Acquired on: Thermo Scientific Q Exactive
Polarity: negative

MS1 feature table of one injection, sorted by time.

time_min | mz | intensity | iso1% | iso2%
13.04 | 193.065 | 1.5e5 | - | -
13.04 | 457.155 | 1.2e5 | - | -
13.07 | 315.081 | 9.3e5 | 13 | -
13.07 | 236.987 | 7.6e5 | - | -
13.07 | 245.971 | 6.1e5 | - | -
13.07 | 228.036 | 5.6e5 | 12 | 12
13.07 | 293.099 | 5.3e5 | 16 | -
13.07 | 315.068 | 1.8e5 | - | -
13.07 | 308.056 | 1.6e5 | - | -
13.07 | 808.118 | 1.5e5 | - | -
13.07 | 201.981 | 1.4e5 | - | -
13.07 | 260.070 | 1.2e5 | - | -
13.10 | 146.102 | 7.4e5 | 6 | -
13.10 | 228.049 | 6.7e5 | 8 | -
13.10 | 147.043 | 5.7e5 | - | -
13.10 | 132.965 | 4.3e5 | - | -
13.10 | 305.045 | 3.7e5 | - | -
13.10 | 175.036 | 2.8e5 | - | -
13.10 | 183.970 | 2.8e5 | - | -
13.10 | 132.030 | 2.1e5 | - | -
13.10 | 261.986 | 1.9e5 | - | -
13.10 | 451.114 | 1.8e5 | - | -
13.10 | 438.082 | 1.6e5 | - | -
13.10 | 307.114 | 1.3e5 | - | -
13.10 | 212.835 | 1.2e5 | - | -
13.10 | 314.965 | 1.2e5 | - | -
13.10 | 196.054 | 1.1e5 | - | -
13.12 | 367.056 | 5.6e5 | 13 | -
13.12 | 328.058 | 5.6e5 | 9 | -
13.12 | 272.089 | 3.2e5 | - | -
13.12 | 235.991 | 2.0e5 | - | -
13.12 | 475.112 | 2.0e5 | - | -
13.12 | 279.035 | 1.7e5 | - | -
13.12 | 613.160 | 1.6e5 | - | -
13.12 | 406.002 | 1.2e5 | - | -
13.15 | 440.132 | 8.8e5 | 19 | -
13.15 | 225.017 | 2.7e5 | - | -
13.15 | 220.119 | 2.3e5 | - | -
13.15 | 370.127 | 1.8e5 | - | -
13.15 | 399.046 | 1.3e5 | - | -
13.15 | 130.062 | 1.3e5 | - | -
13.18 | 144.078 | 8.4e5 | - | -
13.18 | 146.966 | 2.6e5 | - | -
13.18 | 336.051 | 2.5e5 | - | -
13.18 | 563.123 | 1.7e5 | - | -
13.21 | 87.009 | 5.4e5 | - | -
13.21 | 317.099 | 1.6e5 | - | -
13.24 | 167.044 | 5.9e5 | - | -
13.24 | 92.975 | 5.7e5 | - | -
13.24 | 96.990 | 4.1e5 | - | -
13.24 | 337.034 | 3.4e5 | - | -
13.24 | 203.067 | 2.3e5 | - | -
13.24 | 325.034 | 1.7e5 | - | -
13.24 | 273.038 | 1.7e5 | - | -
13.24 | 143.915 | 1.6e5 | - | -
13.24 | 142.051 | 1.5e5 | - | -
13.24 | 189.088 | 1.1e5 | - | -
13.26 | 145.118 | 9.2e5 | 5 | -
13.26 | 227.065 | 8.3e5 | 10 | -
13.26 | 404.044 | 5.0e5 | - | -
13.26 | 88.988 | 4.7e5 | - | -
13.26 | 132.868 | 4.0e5 | - | -
13.26 | 303.035 | 3.8e5 | 21 | -
13.26 | 313.113 | 3.5e5 | - | -
13.26 | 287.073 | 2.7e5 | 12 | 43
13.26 | 232.939 | 1.5e5 | - | -
13.26 | 129.032 | 1.1e5 | - | -
13.29 | 174.937 | 8.8e5 | - | -
13.29 | 97.959 | 7.8e5 | - | -
13.29 | 353.077 | 6.4e5 | - | -
13.29 | 216.909 | 6.0e5 | - | -
13.29 | 265.011 | 5.9e5 | - | -
13.29 | 101.072 | 5.2e5 | - | -
13.29 | 291.131 | 5.1e5 | 10 | -
13.29 | 252.915 | 3.8e5 | - | -
13.29 | 196.923 | 3.5e5 | - | -
13.29 | 158.939 | 3.2e5 | - | -
13.29 | 125.036 | 3.2e5 | - | -
13.29 | 178.963 | 3.1e5 | - | -
13.29 | 535.037 | 2.9e5 | - | -
13.29 | 79.957 | 2.5e5 | - | -
13.29 | 118.942 | 2.4e5 | - | -
13.29 | 196.885 | 2.4e5 | - | -
13.29 | 178.950 | 2.3e5 | - | -
13.29 | 390.056 | 2.0e5 | - | -
13.29 | 133.065 | 1.8e5 | - | -
13.29 | 107.025 | 1.6e5 | - | -
13.29 | 116.035 | 1.5e5 | - | -
13.29 | 156.028 | 1.4e5 | - | -
13.29 | 181.038 | 1.2e5 | - | -
13.32 | 419.055 | 6.7e5 | 12 | 9
13.32 | 247.093 | 2.7e5 | - | -
13.32 | 258.038 | 1.7e5 | - | -
13.32 | 402.082 | 1.7e5 | - | -
13.32 | 343.069 | 1.3e5 | - | -
13.32 | 401.130 | 1.2e5 | - | -
13.32 | 272.054 | 1.1e5 | - | -
13.35 | 613.140 | 6.6e5 | 24 | -
13.35 | 101.024 | 6.3e5 | - | -
13.35 | 122.025 | 6.1e5 | 7 | -
